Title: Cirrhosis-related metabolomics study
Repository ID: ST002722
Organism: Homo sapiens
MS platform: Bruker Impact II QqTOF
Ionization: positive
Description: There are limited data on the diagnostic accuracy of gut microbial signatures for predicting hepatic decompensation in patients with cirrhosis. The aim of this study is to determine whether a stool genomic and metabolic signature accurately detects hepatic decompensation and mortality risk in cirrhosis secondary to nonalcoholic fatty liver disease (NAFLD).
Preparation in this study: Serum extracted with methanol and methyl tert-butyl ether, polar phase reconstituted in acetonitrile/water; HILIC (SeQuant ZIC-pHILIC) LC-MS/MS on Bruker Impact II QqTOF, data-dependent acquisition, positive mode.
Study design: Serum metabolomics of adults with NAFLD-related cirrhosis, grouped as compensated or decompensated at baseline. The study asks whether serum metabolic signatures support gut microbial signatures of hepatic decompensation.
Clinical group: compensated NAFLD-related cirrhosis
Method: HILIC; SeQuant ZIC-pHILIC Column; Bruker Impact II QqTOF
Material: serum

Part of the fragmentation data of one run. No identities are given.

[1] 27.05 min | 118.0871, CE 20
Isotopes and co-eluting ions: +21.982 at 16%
mz,intensity
118.0856,100

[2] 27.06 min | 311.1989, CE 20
mz,intensity
311.2015,100

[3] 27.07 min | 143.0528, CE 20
mz,intensity
83.0220,100

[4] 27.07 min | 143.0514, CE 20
mz,intensity
83.0223,100

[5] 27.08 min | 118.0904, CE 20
mz,intensity
118.0868,100

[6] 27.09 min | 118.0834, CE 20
mz,intensity
118.0860,100

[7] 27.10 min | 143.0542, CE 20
mz,intensity
83.0221,100

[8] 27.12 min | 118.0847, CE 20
mz,intensity
118.0870,100

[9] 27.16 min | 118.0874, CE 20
mz,intensity
118.0862,100

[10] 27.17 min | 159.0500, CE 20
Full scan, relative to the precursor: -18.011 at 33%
mz,intensity
98.9766,100

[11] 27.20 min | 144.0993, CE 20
mz,intensity
83.0221,100

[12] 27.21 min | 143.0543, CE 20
mz,intensity
83.0222,100

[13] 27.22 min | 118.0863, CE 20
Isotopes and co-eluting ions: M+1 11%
mz,intensity
118.0853,100

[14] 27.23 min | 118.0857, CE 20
mz,intensity
118.0869,100

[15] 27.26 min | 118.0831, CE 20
mz,intensity
118.0865,100

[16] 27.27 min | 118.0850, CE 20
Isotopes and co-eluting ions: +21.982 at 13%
mz,intensity
118.0871,100

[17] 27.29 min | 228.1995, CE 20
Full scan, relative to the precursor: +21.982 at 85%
mz,intensity
109.1014,100

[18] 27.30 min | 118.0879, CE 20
mz,intensity
118.0861,100

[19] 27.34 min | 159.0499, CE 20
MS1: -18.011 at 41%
mz,intensity
98.9755,100

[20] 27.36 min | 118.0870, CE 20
mz,intensity
118.0866,100

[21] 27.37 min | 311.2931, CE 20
mz,intensity
91.0546,100

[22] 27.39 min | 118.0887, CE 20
mz,intensity
118.0864,100

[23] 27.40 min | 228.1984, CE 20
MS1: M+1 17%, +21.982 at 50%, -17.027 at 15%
mz,intensity
95.0859,100
109.1024,60
81.0707,51
69.0705,42
67.0544,39
83.0858,34
175.1453,31

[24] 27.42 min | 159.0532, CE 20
mz,intensity
98.9767,100

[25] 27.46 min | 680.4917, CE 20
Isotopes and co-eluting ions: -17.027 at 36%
mz,intensity
663.4579,100
664.4640,46
607.3988,27

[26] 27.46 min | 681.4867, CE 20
mz,intensity
663.4568,100
664.4583,52
607.3951,20

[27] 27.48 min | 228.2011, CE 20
mz,intensity
95.0863,100
81.0708,56
109.1015,54
67.0546,47
83.0864,34
193.1592,27
175.1473,25
69.0707,21
97.1018,17
123.1161,15

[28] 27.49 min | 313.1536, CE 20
mz,intensity
91.0546,100

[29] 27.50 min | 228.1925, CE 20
mz,intensity
95.0865,100
81.0704,75
67.0545,47
109.1020,47
97.1017,36
83.0859,35
69.0699,26
175.1459,20
111.0807,16
133.1006,14

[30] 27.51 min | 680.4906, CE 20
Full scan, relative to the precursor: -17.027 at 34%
mz,intensity
663.4570,100
664.4592,43

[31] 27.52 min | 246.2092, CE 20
mz,intensity
246.2064,100

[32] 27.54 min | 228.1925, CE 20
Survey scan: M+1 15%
mz,intensity
95.0866,100
81.0707,46
109.1016,46
67.0546,33
83.0861,23
175.1456,17
69.0710,14
193.1576,12

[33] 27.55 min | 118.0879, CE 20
mz,intensity
118.0861,100

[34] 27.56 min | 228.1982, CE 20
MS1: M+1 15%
mz,intensity
95.0864,100
67.0548,43
81.0705,41
109.1018,33
83.0863,27
175.1465,21
69.0710,19
97.1024,17
93.0707,13
193.1561,10

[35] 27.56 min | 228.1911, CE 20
mz,intensity
95.0862,100
81.0703,37
67.0548,35
109.1028,34
83.0860,23
175.1468,17
97.1015,17
69.0703,14
119.0851,11
193.1577,10
93.0698,9

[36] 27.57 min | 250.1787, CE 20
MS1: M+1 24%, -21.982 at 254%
mz,intensity
250.1788,100

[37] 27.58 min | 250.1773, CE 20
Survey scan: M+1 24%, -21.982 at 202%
mz,intensity
250.1786,100

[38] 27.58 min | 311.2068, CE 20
mz,intensity
91.0552,100

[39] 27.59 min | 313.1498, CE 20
mz,intensity
91.0546,100

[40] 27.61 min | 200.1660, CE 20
mz,intensity
95.0863,100
